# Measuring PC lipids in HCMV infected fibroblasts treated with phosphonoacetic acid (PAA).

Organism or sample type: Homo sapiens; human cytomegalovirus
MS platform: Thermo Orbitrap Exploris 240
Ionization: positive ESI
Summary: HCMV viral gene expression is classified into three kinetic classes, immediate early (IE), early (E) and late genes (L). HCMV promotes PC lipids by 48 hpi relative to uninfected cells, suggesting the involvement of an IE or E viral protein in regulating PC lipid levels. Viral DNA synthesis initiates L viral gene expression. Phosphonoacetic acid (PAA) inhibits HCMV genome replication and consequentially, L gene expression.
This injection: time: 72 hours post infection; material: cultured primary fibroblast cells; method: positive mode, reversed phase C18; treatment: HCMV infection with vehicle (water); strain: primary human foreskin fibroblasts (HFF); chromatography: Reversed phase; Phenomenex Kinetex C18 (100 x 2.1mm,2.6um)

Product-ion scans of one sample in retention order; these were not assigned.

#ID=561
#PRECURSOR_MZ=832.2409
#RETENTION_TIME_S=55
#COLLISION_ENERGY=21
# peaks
203.0854 <32>
221.0846 <9>
225.0429 <10>
239.0944 <8>
281.0508 <8>
299.0620 <28>
355.0696 <62>
359.0270 <8>
429.0887 <8>
832.2402 <100>

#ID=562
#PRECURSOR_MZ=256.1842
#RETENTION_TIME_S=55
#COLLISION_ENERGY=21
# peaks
174.1071 <2>
194.0092 <10>
203.0233 <2>
214.9278 <2>
256.1841 <100>

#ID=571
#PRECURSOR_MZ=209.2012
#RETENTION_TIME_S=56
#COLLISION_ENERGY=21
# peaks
149.0234 <4>
201.1128 <2>
203.9599 <2>
209.2010 <100>

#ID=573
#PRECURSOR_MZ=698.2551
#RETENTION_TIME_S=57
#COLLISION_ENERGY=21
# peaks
149.0450 <27>
186.0158 <28>
203.0853 <100>
221.0851 <56>
225.0428 <26>
239.0943 <28>
295.1033 <53>
369.1213 <52>
649.9933 <22>
698.2498 <94>

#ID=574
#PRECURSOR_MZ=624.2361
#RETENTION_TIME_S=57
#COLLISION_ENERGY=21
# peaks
97.9529 <37>
221.0850 <51>
239.0955 <39>
624.2346 <100>

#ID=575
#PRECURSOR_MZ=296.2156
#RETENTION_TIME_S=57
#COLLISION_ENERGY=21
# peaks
85.8688 <6>
85.9512 <5>
90.0129 <6>
90.9767 <14>
125.0038 <7>
125.1072 <20>
202.0778 <44>
207.1857 <43>
296.2154 <100>

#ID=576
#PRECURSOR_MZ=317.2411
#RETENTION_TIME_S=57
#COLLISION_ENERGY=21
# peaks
102.1278 <55>
153.0844 <17>
175.9662 <15>
202.0779 <100>
315.7291 <16>

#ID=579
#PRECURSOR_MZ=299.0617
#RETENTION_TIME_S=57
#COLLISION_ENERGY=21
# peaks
202.0778 <100>
203.0848 <21>
231.7639 <17>

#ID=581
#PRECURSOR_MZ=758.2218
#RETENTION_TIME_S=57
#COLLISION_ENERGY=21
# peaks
149.0449 <8>
202.0778 <9>
281.0516 <11>
299.0616 <36>
355.0703 <17>
359.0276 <13>
415.0360 <14>
429.0878 <9>
503.1061 <8>
758.2212 <100>

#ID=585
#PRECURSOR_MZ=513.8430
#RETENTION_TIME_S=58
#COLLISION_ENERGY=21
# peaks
62.3844 <16>
65.6092 <18>
84.5442 <18>
90.1685 <18>
160.4107 <19>
169.4070 <21>
181.5627 <20>
202.0777 <100>

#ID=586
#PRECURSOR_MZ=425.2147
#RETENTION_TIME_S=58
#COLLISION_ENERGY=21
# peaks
90.0752 <18>
103.9508 <17>
144.8969 <16>
158.9641 <67>
179.2287 <19>
202.0776 <100>
206.1843 <16>
328.9172 <22>
425.2131 <69>

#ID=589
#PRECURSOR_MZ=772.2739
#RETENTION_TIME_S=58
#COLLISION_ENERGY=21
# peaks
135.0694 <18>
178.2027 <16>
185.1899 <20>
202.0777 <100>
203.0851 <30>
255.2714 <18>
265.0766 <19>
617.3178 <21>
769.6129 <20>
772.2732 <30>

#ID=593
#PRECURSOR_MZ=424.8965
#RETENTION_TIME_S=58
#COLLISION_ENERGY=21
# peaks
105.9825 <26>
119.9223 <30>
158.9640 <95>
202.0781 <100>
203.0853 <31>
229.8533 <34>
356.7754 <28>
424.8957 <47>

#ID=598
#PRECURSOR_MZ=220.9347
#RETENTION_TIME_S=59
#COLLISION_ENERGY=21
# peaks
82.0318 <15>
87.9734 <14>
90.9767 <56>
105.0597 <14>
122.8730 <14>
161.0965 <18>
165.0549 <26>
202.0777 <100>

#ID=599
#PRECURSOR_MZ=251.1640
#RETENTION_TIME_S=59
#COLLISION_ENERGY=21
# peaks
58.0276 <18>
61.9645 <18>
98.9838 <21>
101.0634 <16>
179.0785 <14>
202.0779 <100>
202.8671 <18>
223.0759 <24>
251.1634 <84>

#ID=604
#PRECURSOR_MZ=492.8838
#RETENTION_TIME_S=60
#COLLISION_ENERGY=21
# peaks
102.1277 <100>
158.9638 <25>
203.0856 <66>
241.1118 <9>
274.7693 <10>
341.1080 <11>

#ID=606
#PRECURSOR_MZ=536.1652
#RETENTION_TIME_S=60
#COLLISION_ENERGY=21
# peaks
71.8963 <15>
104.1199 <18>
109.8731 <17>
203.0861 <100>
225.2545 <16>
299.0615 <23>
363.1742 <16>
485.9580 <15>
498.9175 <16>
536.1649 <59>

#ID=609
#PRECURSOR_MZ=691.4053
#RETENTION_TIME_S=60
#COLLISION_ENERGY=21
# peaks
119.0558 <20>
142.0634 <21>
194.9980 <17>
203.0850 <100>
286.8318 <20>
343.8351 <19>
343.8611 <17>
374.8678 <18>
398.0653 <17>
421.1956 <19>

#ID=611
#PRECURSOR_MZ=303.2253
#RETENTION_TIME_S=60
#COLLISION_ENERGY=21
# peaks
50.4208 <33>
56.6997 <30>
62.0544 <31>
78.3520 <39>
80.1220 <30>
102.1277 <100>
176.3958 <33>
197.4831 <31>
218.7361 <31>
233.3923 <30>

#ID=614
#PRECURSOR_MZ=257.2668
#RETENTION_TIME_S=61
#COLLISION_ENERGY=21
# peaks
180.8862 <10>
195.0122 <10>
196.0046 <9>
203.0973 <7>
220.9531 <8>
257.2668 <100>

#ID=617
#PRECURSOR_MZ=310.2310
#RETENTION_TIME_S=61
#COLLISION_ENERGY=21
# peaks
77.8986 <16>
77.9410 <16>
88.8880 <14>
125.1076 <23>
138.8422 <15>
185.0707 <20>
207.1854 <36>
275.9214 <18>
310.2315 <100>

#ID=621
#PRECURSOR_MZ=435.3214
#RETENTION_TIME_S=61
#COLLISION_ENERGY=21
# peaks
52.0399 <15>
130.8506 <14>
203.0860 <100>
286.2218 <14>

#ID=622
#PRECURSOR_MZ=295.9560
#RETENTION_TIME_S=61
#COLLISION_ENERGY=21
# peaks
61.8848 <14>
90.9767 <38>
120.0134 <13>
125.1075 <48>
143.0947 <13>
207.1852 <100>
218.1592 <17>
221.1172 <18>
295.9581 <18>

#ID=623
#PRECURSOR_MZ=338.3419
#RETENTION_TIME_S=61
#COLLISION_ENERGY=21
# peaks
56.9384 <11>
57.0234 <13>
66.8821 <10>
250.9350 <11>
256.1665 <13>
278.1573 <10>
338.3419 <100>

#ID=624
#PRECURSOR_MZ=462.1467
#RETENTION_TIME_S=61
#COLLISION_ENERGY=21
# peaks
64.0311 <75>
119.1202 <81>
349.3303 <81>
449.4441 <100>

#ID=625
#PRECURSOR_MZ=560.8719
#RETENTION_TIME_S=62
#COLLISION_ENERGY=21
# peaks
98.0152 <52>
157.9436 <51>
158.9644 <100>
241.7291 <58>
291.2052 <62>
359.1609 <57>
418.3811 <64>
452.4429 <61>
548.7654 <59>

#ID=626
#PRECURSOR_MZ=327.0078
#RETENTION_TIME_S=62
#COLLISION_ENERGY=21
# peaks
57.9881 <100>
93.0054 <98>
100.8861 <96>

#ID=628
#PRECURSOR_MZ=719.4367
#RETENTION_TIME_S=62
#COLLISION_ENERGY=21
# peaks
181.2082 <19>
184.1922 <18>
203.0849 <100>
285.2130 <18>
367.9411 <18>
493.2687 <18>
511.1146 <26>

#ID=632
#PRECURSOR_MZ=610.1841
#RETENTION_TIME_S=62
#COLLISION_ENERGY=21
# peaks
203.0854 <46>
221.0842 <13>
239.0956 <11>
281.0500 <9>
285.0096 <12>
299.0615 <13>
344.9765 <11>
349.3845 <9>
355.0699 <74>
610.1846 <100>

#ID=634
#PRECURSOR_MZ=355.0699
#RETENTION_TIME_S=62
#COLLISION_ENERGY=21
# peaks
57.0131 <10>
62.0186 <9>
73.0469 <15>
148.9406 <10>
202.0656 <21>
203.0854 <59>
207.9119 <9>
220.7651 <9>
285.0100 <29>
355.0705 <100>

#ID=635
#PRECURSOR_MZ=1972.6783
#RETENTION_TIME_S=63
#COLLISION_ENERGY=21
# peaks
163.5428 <86>
330.0631 <100>
339.6769 <86>
396.6322 <74>
400.0857 <88>
434.0026 <84>
526.7760 <92>
816.5963 <95>
1450.2455 <98>

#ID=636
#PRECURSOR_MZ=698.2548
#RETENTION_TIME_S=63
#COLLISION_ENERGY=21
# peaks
150.9926 <100>
279.3039 <98>
286.1349 <82>
301.1953 <85>
490.9771 <99>
531.4675 <80>

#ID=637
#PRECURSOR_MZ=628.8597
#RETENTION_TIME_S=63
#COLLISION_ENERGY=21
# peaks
103.5272 <81>
111.3743 <85>
111.7166 <84>
113.2599 <84>
114.2333 <77>
126.7291 <83>
132.4386 <89>
142.8349 <88>
354.6163 <100>
602.9476 <89>

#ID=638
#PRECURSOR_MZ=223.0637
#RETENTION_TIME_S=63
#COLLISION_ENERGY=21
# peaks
55.0115 <16>
116.8812 <16>
129.8351 <16>
162.0819 <19>
223.0633 <100>

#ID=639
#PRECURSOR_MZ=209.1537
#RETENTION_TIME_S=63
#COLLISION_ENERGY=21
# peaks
66.8831 <18>
209.1537 <100>

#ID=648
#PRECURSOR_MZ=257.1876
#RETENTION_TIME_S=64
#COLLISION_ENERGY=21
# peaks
50.0091 <9>
173.8321 <9>
257.1877 <100>

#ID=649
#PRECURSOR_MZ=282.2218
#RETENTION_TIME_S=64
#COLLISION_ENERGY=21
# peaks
51.5180 <21>
54.5393 <20>
58.2181 <21>
84.3115 <23>
85.9913 <22>
87.1269 <23>
118.1842 <25>
203.0850 <100>
234.4734 <20>
282.2219 <100>

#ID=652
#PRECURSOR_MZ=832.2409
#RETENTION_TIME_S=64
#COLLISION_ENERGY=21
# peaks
192.1071 <7>
203.0851 <33>
221.0846 <15>
299.0619 <10>
355.0694 <59>
359.0286 <8>
429.0858 <8>
641.3132 <8>
773.5722 <8>
832.2408 <100>

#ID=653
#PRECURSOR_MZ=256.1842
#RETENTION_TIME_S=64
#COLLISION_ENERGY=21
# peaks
96.1258 <2>
118.0773 <2>
142.1406 <2>
145.9571 <2>
194.0094 <12>
203.0851 <11>
256.1841 <100>

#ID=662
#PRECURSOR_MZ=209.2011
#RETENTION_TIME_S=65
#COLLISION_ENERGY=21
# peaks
149.0227 <3>
195.8046 <2>
209.2012 <100>

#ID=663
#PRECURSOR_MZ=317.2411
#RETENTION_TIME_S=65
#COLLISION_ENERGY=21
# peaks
57.9063 <28>
102.1278 <100>
147.8456 <25>
214.0658 <23>
258.7987 <21>

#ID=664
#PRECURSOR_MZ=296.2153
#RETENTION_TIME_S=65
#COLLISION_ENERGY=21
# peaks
90.9768 <21>
125.1074 <14>
201.9794 <7>
203.0856 <44>
207.1853 <50>
296.2157 <100>

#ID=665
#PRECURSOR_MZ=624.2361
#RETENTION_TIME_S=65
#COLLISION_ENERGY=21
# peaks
85.0121 <32>
111.8516 <36>
221.0844 <51>
225.0434 <37>
295.1041 <44>
369.1216 <53>
474.3438 <38>
624.2342 <100>

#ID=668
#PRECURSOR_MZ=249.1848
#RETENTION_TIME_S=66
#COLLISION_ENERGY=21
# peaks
55.0331 <12>
75.9003 <14>
132.9709 <15>
163.1551 <13>
219.9556 <13>
238.8713 <13>
249.1850 <100>

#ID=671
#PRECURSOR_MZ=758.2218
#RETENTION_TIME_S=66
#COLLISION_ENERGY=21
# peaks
203.0851 <14>
239.0948 <9>
281.0518 <11>
299.0616 <27>
355.0699 <9>
359.0280 <12>
415.0373 <14>
429.0878 <9>
503.1064 <10>
758.2208 <100>

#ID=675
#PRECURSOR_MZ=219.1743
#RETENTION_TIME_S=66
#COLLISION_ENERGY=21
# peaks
52.0507 <5>
53.9118 <5>
58.9397 <5>
219.1744 <100>

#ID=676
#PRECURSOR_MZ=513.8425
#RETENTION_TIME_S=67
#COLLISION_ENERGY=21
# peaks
79.4858 <98>
85.3695 <85>
89.4567 <84>
146.2508 <93>
166.2633 <90>
212.1514 <89>
258.6689 <90>
275.5860 <100>

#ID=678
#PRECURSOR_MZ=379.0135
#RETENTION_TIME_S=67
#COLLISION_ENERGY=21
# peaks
100.0970 <16>
102.9734 <14>
119.8598 <15>
203.0853 <100>
379.0132 <23>

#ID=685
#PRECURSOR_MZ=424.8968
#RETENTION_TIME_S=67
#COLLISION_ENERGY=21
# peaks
75.0318 <28>
80.9478 <34>
90.9764 <41>
107.1366 <31>
158.9641 <100>
196.0582 <30>
271.0527 <30>
288.9203 <30>
354.2516 <30>
424.8962 <48>

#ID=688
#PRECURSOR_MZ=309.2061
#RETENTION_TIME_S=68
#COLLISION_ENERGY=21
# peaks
52.0338 <16>
114.9105 <18>
119.1049 <16>
120.8419 <17>
202.0657 <22>
203.0851 <100>
205.7688 <16>
221.1178 <17>
240.9967 <16>
309.2060 <45>

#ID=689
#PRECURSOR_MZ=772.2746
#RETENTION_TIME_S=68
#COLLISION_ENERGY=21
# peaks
88.6542 <100>
101.5610 <76>
114.5976 <83>
141.7550 <88>
451.5092 <88>
630.3466 <95>

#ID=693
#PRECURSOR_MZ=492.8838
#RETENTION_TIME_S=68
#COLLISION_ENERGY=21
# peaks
102.1275 <100>
158.9641 <24>
299.8998 <9>
383.8627 <10>

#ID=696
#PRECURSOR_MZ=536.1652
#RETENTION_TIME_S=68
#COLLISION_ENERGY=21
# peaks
211.2401 <41>
299.0616 <100>
528.6979 <36>
536.1655 <95>

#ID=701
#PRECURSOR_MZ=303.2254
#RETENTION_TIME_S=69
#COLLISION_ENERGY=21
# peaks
102.1278 <100>
149.0977 <24>
188.9303 <37>
253.8274 <26>
260.0373 <26>

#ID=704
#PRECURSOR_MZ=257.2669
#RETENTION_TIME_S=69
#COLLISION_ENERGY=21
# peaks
102.9557 <9>
106.0200 <7>
168.1505 <7>
188.8799 <7>
211.0995 <7>
257.2670 <100>

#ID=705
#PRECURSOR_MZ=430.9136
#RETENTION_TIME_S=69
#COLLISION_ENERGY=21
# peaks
71.0626 <13>
76.0173 <13>
87.8924 <13>
89.0442 <13>
98.9843 <29>
158.9639 <68>
163.8191 <16>
202.0775 <100>
241.1956 <15>
310.0384 <15>

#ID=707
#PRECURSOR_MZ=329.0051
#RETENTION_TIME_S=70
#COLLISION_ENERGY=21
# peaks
51.4355 <23>
54.9461 <23>
75.1462 <27>
92.1737 <23>
93.5146 <23>
115.3215 <26>
158.6362 <23>
171.6700 <23>
202.0779 <100>
209.9783 <31>

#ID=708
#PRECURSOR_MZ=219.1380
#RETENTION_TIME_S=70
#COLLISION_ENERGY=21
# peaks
59.9605 <20>
159.1772 <18>
161.0122 <17>
202.0781 <96>
219.1378 <100>

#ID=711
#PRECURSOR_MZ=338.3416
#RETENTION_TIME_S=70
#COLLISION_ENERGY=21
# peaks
146.9214 <10>
171.9222 <9>
185.0817 <9>
200.9656 <8>
202.0777 <40>
203.0845 <9>
338.3414 <100>

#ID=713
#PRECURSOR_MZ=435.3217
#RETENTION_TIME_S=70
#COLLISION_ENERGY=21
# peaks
55.0453 <18>
97.8676 <17>
202.0772 <100>
270.9959 <20>
342.8753 <17>
386.8471 <19>
390.7340 <18>
415.0135 <20>
426.6646 <23>

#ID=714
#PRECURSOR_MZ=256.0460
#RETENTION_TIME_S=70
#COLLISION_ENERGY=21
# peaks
51.9194 <9>
57.0584 <7>
95.8643 <7>
194.0094 <70>
202.0779 <42>
208.2491 <7>
214.9068 <8>
256.0460 <100>

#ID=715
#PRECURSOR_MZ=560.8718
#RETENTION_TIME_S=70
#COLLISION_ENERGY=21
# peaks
94.1095 <16>
96.9701 <17>
109.1337 <15>
135.0096 <16>
151.8316 <17>
158.9641 <17>
202.0779 <100>
203.0834 <30>
445.4645 <16>

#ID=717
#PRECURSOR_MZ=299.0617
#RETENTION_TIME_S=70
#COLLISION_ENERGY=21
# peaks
176.1902 <14>
202.0780 <100>

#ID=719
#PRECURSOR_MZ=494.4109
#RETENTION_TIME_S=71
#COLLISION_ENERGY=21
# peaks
150.0531 <16>
178.1567 <17>
192.8944 <17>
202.0776 <100>
203.0856 <23>

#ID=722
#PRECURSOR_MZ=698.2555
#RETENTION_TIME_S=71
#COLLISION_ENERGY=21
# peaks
202.0779 <69>
221.0846 <54>
225.0432 <23>
239.0945 <35>
277.8313 <19>
295.1032 <52>
369.1213 <24>
383.9210 <19>
429.7907 <22>
698.2525 <100>

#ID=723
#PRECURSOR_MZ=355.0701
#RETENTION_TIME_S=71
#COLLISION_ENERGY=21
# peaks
52.0796 <7>
59.0222 <8>
73.0469 <9>
117.0869 <7>
133.0596 <8>
202.0770 <40>
203.0813 <8>
285.0085 <17>
355.0704 <100>

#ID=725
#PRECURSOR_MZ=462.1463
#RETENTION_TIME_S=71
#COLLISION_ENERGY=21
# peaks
90.1249 <15>
103.0456 <17>
196.2493 <15>
202.0774 <100>
203.0822 <31>
217.2775 <15>
227.9601 <15>
303.7882 <15>
350.4184 <17>
351.2159 <17>

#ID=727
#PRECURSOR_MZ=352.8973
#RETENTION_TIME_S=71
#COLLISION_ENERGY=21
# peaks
62.9179 <21>
81.9074 <22>
158.8958 <24>
202.0777 <100>
203.0856 <29>
256.2981 <22>
311.9119 <25>

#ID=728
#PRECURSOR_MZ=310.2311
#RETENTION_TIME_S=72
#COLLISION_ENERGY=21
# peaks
125.1074 <52>
202.0777 <100>
207.1861 <22>
310.2309 <86>

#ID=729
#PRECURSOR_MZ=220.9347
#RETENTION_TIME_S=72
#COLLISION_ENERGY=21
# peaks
90.9767 <55>
161.0968 <21>
202.0783 <100>

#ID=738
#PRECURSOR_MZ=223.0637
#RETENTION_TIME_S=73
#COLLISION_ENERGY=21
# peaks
56.0459 <12>
64.8852 <12>
134.0750 <15>
148.8328 <13>
149.0234 <23>
154.9405 <17>
169.1087 <13>
223.0635 <100>

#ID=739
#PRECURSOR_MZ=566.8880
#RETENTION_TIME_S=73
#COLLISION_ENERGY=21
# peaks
82.0564 <92>
83.8953 <87>
106.0423 <96>
390.4531 <89>
478.5334 <100>

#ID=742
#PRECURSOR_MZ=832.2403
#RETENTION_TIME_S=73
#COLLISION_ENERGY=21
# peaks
221.0839 <7>
239.0952 <8>
281.0516 <8>
299.0627 <15>
355.0703 <66>
359.0269 <11>
415.0379 <6>
429.0895 <9>
660.7086 <6>
832.2397 <100>

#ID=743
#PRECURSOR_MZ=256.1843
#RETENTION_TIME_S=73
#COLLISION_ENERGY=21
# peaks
51.0026 <1>
96.9006 <2>
141.0413 <1>
194.0091 <14>
196.2100 <2>
203.0850 <10>
256.1841 <100>

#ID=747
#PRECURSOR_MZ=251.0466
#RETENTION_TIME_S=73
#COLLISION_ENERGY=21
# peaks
74.9657 <17>
98.9841 <19>
138.1143 <13>
189.1090 <14>
223.0764 <19>
251.0472 <100>

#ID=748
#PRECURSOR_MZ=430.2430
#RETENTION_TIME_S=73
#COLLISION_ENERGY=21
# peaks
98.9841 <62>
158.9640 <100>
174.0865 <42>
199.0635 <44>
213.7708 <39>
234.0939 <44>
261.0956 <43>
367.1633 <47>

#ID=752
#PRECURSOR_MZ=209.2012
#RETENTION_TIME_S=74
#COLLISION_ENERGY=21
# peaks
142.8238 <2>
149.0236 <2>
179.7927 <2>
209.2012 <100>

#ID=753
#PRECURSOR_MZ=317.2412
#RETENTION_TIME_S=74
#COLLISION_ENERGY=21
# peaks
77.0693 <29>
98.9212 <32>
102.1279 <100>
272.9725 <37>
315.1884 <37>

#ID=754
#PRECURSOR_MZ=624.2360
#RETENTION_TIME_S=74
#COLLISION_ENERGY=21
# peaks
107.8653 <39>
117.9176 <38>
221.0845 <61>
239.0952 <40>
295.1030 <58>
320.0083 <39>
362.9961 <39>
369.1212 <37>
568.5262 <38>
624.2353 <100>

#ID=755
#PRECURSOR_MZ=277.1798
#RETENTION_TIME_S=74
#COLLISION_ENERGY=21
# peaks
52.0796 <5>
66.0036 <4>
70.0651 <5>
132.9860 <4>
235.1694 <13>
277.1797 <100>

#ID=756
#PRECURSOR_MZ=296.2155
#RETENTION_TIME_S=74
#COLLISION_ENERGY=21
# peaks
90.9767 <17>
125.1073 <21>
207.1858 <40>
296.2152 <100>

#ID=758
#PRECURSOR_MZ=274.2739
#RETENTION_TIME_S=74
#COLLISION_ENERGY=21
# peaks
56.2497 <14>
64.6375 <14>
81.5605 <16>
91.1312 <17>
101.7250 <17>
124.5196 <16>
185.9153 <17>
203.0852 <69>
241.6298 <18>
274.2742 <100>

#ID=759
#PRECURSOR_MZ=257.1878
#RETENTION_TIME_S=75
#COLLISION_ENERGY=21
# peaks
68.9965 <10>
73.9269 <12>
138.0673 <12>
254.0097 <10>
257.1875 <100>

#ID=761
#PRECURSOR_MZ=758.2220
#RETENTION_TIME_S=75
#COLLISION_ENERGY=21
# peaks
149.0447 <5>
239.0945 <7>
281.0508 <8>
299.0619 <29>
355.0697 <12>
359.0282 <18>
415.0352 <12>
429.0878 <15>
503.1055 <13>
758.2211 <100>

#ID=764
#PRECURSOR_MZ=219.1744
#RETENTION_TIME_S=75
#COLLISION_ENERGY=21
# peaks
55.0797 <4>
114.8971 <5>
122.0835 <4>
128.0586 <4>
181.2196 <5>
195.0010 <4>
203.0856 <29>
219.1743 <100>

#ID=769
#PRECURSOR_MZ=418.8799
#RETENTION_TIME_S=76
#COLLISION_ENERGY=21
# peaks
91.8886 <19>
178.8618 <21>
203.0856 <100>
285.3051 <19>
305.9264 <20>
359.1650 <18>

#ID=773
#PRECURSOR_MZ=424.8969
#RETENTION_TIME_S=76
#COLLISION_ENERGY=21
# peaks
147.1543 <14>
158.9641 <62>
196.1713 <15>
203.0850 <100>
207.8022 <15>
288.9226 <25>
292.1086 <15>
424.8954 <27>

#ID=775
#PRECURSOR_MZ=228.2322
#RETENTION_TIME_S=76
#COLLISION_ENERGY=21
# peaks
60.7713 <6>
66.8135 <6>
68.1068 <6>
120.3844 <6>
140.6439 <6>
165.3159 <6>
228.2320 <100>

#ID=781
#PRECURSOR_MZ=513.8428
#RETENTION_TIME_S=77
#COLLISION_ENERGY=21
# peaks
68.2741 <89>
74.4499 <84>
84.5205 <100>
93.6620 <82>
98.4515 <83>
120.6194 <95>
174.5775 <97>
175.3172 <83>
444.8660 <88>

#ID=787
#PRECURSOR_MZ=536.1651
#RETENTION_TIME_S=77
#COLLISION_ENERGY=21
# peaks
100.9846 <28>
172.8955 <34>
190.9099 <29>
201.9889 <34>
299.0619 <85>
454.6991 <31>
526.8262 <30>
536.1658 <100>

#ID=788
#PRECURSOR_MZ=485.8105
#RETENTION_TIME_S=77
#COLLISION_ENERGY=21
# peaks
76.9898 <50>
202.0886 <100>
302.0634 <60>
327.2891 <63>
345.8303 <62>

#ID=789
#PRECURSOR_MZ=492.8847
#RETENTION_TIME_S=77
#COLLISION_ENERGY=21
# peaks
102.1277 <100>
158.9642 <12>
343.9139 <9>
492.8793 <12>

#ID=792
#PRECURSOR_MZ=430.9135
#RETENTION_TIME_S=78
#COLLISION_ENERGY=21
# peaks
55.0380 <12>
74.0680 <14>
143.0927 <14>
158.9641 <38>
203.0857 <100>
256.0850 <15>
343.0137 <14>

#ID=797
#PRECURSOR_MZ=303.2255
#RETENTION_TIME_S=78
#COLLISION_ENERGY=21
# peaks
88.1178 <15>
90.9816 <16>
102.0871 <16>
102.1279 <62>
203.0850 <100>

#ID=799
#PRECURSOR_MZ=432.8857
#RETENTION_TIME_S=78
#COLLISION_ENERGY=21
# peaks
97.8764 <54>
115.0203 <69>
123.8971 <56>
136.1429 <52>
186.0704 <55>
202.0887 <100>
399.8607 <63>
420.2624 <59>
432.8853 <95>

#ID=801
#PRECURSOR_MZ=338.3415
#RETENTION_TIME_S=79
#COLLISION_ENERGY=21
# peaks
88.1058 <10>
203.0853 <61>
225.7983 <10>
271.2033 <11>
279.7179 <10>
305.6778 <12>
338.3418 <100>

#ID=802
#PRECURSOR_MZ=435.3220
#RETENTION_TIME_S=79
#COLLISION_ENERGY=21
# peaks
62.0383 <52>
68.0245 <52>
146.9123 <52>
157.9111 <61>
193.2391 <52>
202.0888 <100>
386.6686 <48>

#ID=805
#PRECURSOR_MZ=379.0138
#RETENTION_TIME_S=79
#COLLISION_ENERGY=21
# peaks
115.0369 <17>
181.0306 <17>
203.0849 <100>
216.9071 <17>
379.0118 <22>

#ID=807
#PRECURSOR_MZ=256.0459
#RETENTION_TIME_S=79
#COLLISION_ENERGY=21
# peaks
59.9783 <9>
194.0095 <76>
203.0853 <50>
256.0464 <100>

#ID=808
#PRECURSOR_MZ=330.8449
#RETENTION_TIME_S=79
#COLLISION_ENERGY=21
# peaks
55.5949 <17>
57.1154 <17>
58.3694 <16>
59.9888 <16>
76.7420 <18>
126.7756 <20>
203.0855 <100>
209.6762 <16>

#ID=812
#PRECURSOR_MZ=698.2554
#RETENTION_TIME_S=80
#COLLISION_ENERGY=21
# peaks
221.0845 <41>
239.0953 <27>
244.1435 <16>
281.0507 <20>
290.3517 <15>
295.1031 <28>
369.1219 <19>
419.6659 <20>
645.0417 <15>
698.2535 <100>

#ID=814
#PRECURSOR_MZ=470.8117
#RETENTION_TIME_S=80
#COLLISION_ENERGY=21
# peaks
78.4578 <65>
78.6938 <59>
80.5490 <57>
110.7582 <58>
111.0621 <61>
186.4627 <62>
202.0898 <100>
209.4597 <56>
377.4770 <59>
415.5640 <59>

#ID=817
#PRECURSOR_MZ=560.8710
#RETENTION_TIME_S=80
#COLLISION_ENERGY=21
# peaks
135.8384 <70>
158.9642 <100>
241.2310 <59>
302.7932 <48>
436.4808 <58>
498.2914 <52>
547.6124 <58>

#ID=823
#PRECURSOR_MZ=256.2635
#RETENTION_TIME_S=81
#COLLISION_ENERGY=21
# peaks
55.0190 <1>
56.0840 <1>
75.0248 <1>
103.9063 <2>
194.0093 <11>
202.0655 <2>
203.0849 <7>
256.2634 <100>

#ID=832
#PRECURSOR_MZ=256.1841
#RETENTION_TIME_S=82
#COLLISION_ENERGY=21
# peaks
69.9043 <2>
95.8723 <1>
112.1113 <1>
191.9911 <2>
194.0091 <13>
195.0121 <2>
199.2527 <2>
256.1841 <100>

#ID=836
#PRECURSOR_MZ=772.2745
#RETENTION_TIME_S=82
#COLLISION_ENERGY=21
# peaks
116.1562 <11>
150.1425 <12>
202.0776 <100>
203.0829 <14>
293.2265 <11>
295.1007 <12>
408.6622 <12>
602.0812 <12>
734.2115 <12>
772.2712 <24>

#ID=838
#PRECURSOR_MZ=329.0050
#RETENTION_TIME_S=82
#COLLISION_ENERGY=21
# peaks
112.9310 <15>
119.0706 <13>
202.0775 <100>
260.8332 <15>

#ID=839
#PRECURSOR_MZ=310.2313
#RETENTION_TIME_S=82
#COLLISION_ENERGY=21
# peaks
90.8748 <23>
154.1398 <17>
160.0600 <18>
202.0781 <99>
203.0831 <18>
207.1857 <33>
284.3301 <18>
310.2314 <100>

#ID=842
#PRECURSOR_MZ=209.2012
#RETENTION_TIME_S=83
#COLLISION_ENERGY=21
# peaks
63.0455 <2>
72.0076 <2>
97.0914 <2>
149.0231 <3>
202.0776 <14>
209.2011 <100>

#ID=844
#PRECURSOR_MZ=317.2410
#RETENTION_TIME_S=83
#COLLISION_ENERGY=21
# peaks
102.1277 <58>
180.0765 <12>
202.0775 <100>
203.0836 <19>
264.0527 <15>
299.1631 <19>

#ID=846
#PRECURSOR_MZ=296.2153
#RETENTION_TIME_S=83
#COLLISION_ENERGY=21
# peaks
80.0180 <7>
90.9767 <20>
125.1073 <28>
127.9740 <6>
202.0776 <39>
207.1859 <37>
270.1928 <7>
275.9434 <7>
280.9425 <8>
296.2152 <100>

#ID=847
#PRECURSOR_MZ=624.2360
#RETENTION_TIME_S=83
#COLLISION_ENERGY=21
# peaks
86.0373 <17>
124.0745 <17>
202.0774 <100>
221.0843 <29>
239.0950 <30>
295.1042 <19>
344.3410 <18>
498.1894 <21>
607.2083 <27>
624.2357 <26>

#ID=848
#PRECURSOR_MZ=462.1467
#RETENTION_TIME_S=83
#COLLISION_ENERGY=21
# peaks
96.1026 <16>
202.0782 <100>
203.0848 <23>
297.0588 <16>
382.2563 <16>
444.0626 <15>

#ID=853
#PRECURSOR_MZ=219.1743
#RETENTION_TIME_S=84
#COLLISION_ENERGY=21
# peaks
63.0073 <5>
63.0208 <5>
164.1044 <5>
202.0778 <31>
203.0847 <5>
205.8292 <4>
219.1745 <100>

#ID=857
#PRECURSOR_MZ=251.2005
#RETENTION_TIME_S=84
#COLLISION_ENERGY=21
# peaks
62.0737 <16>
80.9477 <19>
98.9842 <22>
106.0651 <20>
166.1483 <18>
179.9030 <19>
202.0775 <100>
223.0767 <17>
251.2002 <47>

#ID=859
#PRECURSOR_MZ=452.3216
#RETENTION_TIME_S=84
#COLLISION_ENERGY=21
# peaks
83.9042 <16>
110.0003 <17>
114.1182 <18>
202.0775 <100>
203.0841 <20>
261.3220 <16>
382.7576 <16>

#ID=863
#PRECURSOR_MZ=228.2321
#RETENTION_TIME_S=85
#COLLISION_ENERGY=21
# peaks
54.9231 <7>
54.9584 <5>
71.0398 <5>
109.9402 <5>
117.9081 <6>
168.1746 <9>
203.0850 <36>
212.0658 <5>
228.2323 <100>

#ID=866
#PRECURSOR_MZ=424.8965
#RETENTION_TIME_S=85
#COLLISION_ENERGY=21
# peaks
51.9920 <62>
58.9444 <56>
69.0692 <52>
103.0213 <59>
308.7621 <100>
